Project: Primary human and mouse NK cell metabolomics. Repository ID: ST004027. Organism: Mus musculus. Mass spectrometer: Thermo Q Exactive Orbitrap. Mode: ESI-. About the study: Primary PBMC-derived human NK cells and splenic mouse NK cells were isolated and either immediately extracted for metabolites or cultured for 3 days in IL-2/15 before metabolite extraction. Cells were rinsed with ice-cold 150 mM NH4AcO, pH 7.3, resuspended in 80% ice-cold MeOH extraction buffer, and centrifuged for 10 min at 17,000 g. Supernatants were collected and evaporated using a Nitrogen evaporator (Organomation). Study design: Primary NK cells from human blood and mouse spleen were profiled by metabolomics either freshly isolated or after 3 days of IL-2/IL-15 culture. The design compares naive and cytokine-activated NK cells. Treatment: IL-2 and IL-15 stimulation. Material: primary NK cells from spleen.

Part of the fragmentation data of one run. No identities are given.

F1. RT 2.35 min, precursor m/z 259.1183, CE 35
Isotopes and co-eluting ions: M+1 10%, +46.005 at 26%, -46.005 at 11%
[85.0287] 40;
[87.0075] 100;
[139.0751] 71;
[259.1193] 81

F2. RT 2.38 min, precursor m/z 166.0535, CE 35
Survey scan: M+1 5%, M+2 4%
[68.9945] 2;
[79.9562] 36;
[80.9640] 3;
[166.0536] 100

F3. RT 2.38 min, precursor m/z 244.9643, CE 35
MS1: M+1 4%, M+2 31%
[59.0125] 45;
[60.9920] 100;
[63.8957] 48;
[87.0076] 97;
[91.0759] 59;
[113.0603] 50;
[143.9618] 59;
[166.0535] 83

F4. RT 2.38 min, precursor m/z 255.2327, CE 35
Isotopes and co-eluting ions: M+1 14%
[50.9636] 1;
[91.0768] 1;
[167.0568] 1;
[255.2329] 100

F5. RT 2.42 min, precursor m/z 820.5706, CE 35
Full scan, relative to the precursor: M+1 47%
[70.0493] 4;
[78.9579] 31;
[100.0673] 3;
[125.0000] 46;
[152.9943] 5;
[163.0164] 10;
[179.0112] 6;
[209.2327] 5;
[216.1583] 4;
[253.2161] 5;
[255.2331] 82;
[281.2485] 100;
[304.2156] 4;
[445.2648] 4;
[469.3299] 5;
[503.8142] 5

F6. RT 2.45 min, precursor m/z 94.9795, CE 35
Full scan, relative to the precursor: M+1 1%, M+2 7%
[76.9689] 100;
[94.9795] 39

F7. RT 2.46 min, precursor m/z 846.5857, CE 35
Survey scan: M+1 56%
[62.0886] 4;
[78.9579] 18;
[91.0767] 23;
[118.1384] 4;
[124.9999] 20;
[126.9529] 4;
[163.0160] 5;
[255.2330] 8;
[279.2343] 15;
[281.2486] 100;
[347.4087] 4;
[470.7490] 5;
[634.5895] 4;
[671.7294] 5

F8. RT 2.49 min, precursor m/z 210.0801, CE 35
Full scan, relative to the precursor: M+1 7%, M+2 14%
[79.9562] 9;
[166.0537] 100

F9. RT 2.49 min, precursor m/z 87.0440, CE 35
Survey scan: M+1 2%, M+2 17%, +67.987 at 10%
[59.1271] 1;
[80.0770] 2;
[87.0440] 100

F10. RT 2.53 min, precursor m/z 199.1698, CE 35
[58.9927] 18;
[68.9946] 22;
[91.0779] 4;
[99.0056] 5;
[128.9960] 91;
[135.0443] 12;
[146.9862] 10;
[152.0102] 3;
[155.0161] 8;
[167.0703] 4;
[174.8260] 3;
[199.1698] 100

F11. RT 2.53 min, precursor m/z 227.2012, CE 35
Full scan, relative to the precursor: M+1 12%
[73.0282] 4;
[174.0239] 3;
[193.8323] 4;
[227.2017] 100

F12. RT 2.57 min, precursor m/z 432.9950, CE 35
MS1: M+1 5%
[60.9920] 100

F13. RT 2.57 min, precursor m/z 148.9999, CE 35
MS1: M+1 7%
[78.9580] 58;
[121.0286] 3;
[149.0000] 100

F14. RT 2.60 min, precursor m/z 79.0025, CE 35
[58.9926] 5;
[60.9919] 100

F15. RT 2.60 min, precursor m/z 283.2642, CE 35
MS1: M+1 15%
[76.1010] 2;
[91.0798] 3;
[119.9286] 3;
[184.0102] 3;
[191.8918] 3;
[217.8277] 3;
[242.8613] 3;
[283.2642] 100

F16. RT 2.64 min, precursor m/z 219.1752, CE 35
[63.0071] 3;
[63.9085] 3;
[73.0284] 6;
[87.0073] 4;
[91.0786] 5;
[219.1750] 100

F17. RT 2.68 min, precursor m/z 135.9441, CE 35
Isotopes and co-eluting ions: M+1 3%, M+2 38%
[91.0751] 3;
[93.0335] 21;
[109.9410] 100;
[135.9441] 75

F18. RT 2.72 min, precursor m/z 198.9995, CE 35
[58.9927] 24;
[68.9946] 32;
[99.0057] 4;
[128.9960] 100;
[137.0967] 6;
[146.9863] 12;
[155.0170] 5;
[155.1070] 4

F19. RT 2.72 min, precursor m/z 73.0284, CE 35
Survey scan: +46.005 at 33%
[72.9924] 2;
[73.0284] 100

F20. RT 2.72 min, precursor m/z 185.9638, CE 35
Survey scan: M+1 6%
[60.9920] 100;
[115.9604] 64;
[125.0967] 30

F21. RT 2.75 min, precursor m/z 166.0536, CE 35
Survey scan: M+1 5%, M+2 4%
[68.9945] 2;
[79.9562] 38;
[80.9640] 4;
[166.0536] 100

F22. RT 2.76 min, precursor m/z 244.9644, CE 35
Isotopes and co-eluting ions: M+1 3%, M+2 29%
[55.9142] 35;
[57.0334] 79;
[59.9445] 30;
[60.9919] 100;
[91.0769] 61;
[95.0830] 35;
[108.8447] 39;
[128.9303] 36;
[166.0542] 49

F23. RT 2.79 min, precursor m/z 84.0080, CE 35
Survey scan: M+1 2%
[50.7690] 100;
[53.5425] 78;
[54.3574] 76;
[59.3350] 95;
[64.6913] 90;
[66.3037] 82;
[76.2712] 83

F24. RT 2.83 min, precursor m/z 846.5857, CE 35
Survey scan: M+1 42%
[78.9580] 14;
[91.0771] 41;
[115.1081] 7;
[125.0000] 26;
[138.9749] 8;
[144.8469] 7;
[153.0235] 8;
[164.9275] 7;
[170.1208] 7;
[200.8879] 7;
[281.2483] 100;
[334.3777] 8;
[437.9328] 8;
[503.7502] 8

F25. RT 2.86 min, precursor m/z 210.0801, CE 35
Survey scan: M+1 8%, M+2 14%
[79.9562] 5;
[166.0537] 100

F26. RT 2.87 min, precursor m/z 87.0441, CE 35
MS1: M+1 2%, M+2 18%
[56.3896] 2;
[58.1261] 1;
[79.6520] 2;
[87.0440] 100

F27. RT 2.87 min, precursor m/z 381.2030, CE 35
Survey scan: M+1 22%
[87.0441] 12;
[91.0771] 9;
[103.9396] 4;
[237.1246] 100

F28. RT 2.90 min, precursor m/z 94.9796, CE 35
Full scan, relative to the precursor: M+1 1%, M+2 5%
[76.9689] 100;
[94.9795] 36

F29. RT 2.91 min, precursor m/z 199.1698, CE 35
[58.9926] 21;
[68.9945] 28;
[91.0761] 4;
[125.0963] 3;
[128.9960] 92;
[137.0960] 4;
[146.9868] 12;
[155.0164] 6;
[155.1068] 5;
[187.1823] 3;
[199.1698] 100

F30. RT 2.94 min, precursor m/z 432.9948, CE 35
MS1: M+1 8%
[60.9919] 100

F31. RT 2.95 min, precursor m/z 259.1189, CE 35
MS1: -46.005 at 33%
[85.0288] 34;
[87.0079] 100;
[113.0600] 30;
[139.0758] 49;
[168.1939] 32;
[259.1193] 43

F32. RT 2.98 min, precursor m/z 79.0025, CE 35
[58.9927] 4;
[60.9919] 100

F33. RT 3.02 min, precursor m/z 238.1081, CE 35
[91.0781] 56;
[106.8793] 34;
[162.9635] 34;
[194.1174] 100;
[238.1077] 63

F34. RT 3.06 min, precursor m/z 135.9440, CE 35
[109.9410] 100;
[135.9441] 63

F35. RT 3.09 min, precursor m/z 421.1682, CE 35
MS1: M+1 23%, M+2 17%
[51.0233] 3;
[60.9799] 3;
[166.0535] 100

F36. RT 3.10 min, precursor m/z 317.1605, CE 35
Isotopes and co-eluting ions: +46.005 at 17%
[87.0076] 100;
[91.0754] 53;
[91.0801] 37;
[103.1343] 41;
[113.0597] 43;
[218.2436] 40;
[285.8344] 34

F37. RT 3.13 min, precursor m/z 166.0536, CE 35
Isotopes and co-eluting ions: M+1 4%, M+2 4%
[68.9946] 2;
[79.9562] 35;
[80.9641] 3;
[166.0536] 100

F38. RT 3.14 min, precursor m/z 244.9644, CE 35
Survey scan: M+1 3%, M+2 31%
[56.9510] 25;
[57.0334] 45;
[59.0126] 35;
[60.9919] 100;
[87.0074] 42;
[91.0758] 37;
[109.9926] 29;
[133.0774] 30;
[181.0413] 27

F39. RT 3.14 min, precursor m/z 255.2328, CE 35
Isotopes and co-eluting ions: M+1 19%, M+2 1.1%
[83.1176] 1;
[91.0771] 1;
[150.1873] 1;
[151.0828] 1;
[225.1795] 1;
[255.2330] 100

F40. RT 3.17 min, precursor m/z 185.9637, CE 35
[60.9918] 76;
[61.9950] 42;
[62.0766] 25;
[114.9566] 37;
[115.9606] 66;
[125.0963] 100

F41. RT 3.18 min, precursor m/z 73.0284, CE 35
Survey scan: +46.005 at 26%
[64.4061] 2;
[67.5813] 2;
[73.0283] 100

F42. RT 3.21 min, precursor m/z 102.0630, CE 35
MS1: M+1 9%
[57.0334] 3;
[60.9920] 90;
[73.0283] 3;
[102.0631] 100

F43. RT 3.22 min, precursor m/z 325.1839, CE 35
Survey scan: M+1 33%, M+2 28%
[50.9855] 7;
[91.0766] 21;
[144.1428] 12;
[162.9669] 10;
[162.9836] 12;
[325.1839] 100

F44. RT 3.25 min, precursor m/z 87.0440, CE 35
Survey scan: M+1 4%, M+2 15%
[71.0917] 1;
[80.9223] 1;
[87.0440] 100

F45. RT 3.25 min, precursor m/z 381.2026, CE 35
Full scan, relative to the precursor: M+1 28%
[87.0440] 17;
[91.0775] 11;
[237.1246] 100;
[325.7994] 5

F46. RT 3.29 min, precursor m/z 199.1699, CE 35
[58.9927] 14;
[58.9950] 2;
[68.9945] 25;
[91.0790] 4;
[128.9960] 72;
[135.0145] 3;
[146.9864] 9;
[185.0367] 3;
[199.1696] 100

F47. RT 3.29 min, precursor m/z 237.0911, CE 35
[166.0536] 100;
[170.8224] 5;
[193.1344] 6

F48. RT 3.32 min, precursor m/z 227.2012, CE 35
[73.0284] 3;
[91.0752] 7;
[108.8945] 3;
[227.2017] 100

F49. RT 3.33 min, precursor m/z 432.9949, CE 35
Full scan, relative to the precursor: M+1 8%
[60.9919] 100;
[91.0778] 3

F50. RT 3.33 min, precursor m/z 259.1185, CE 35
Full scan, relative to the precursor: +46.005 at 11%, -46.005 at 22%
[87.0075] 100;
[97.0648] 57;
[100.9375] 52;
[113.0596] 77;
[139.0755] 67;
[259.1183] 92

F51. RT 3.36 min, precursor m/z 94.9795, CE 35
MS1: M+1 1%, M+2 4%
[76.9689] 100;
[94.9795] 35
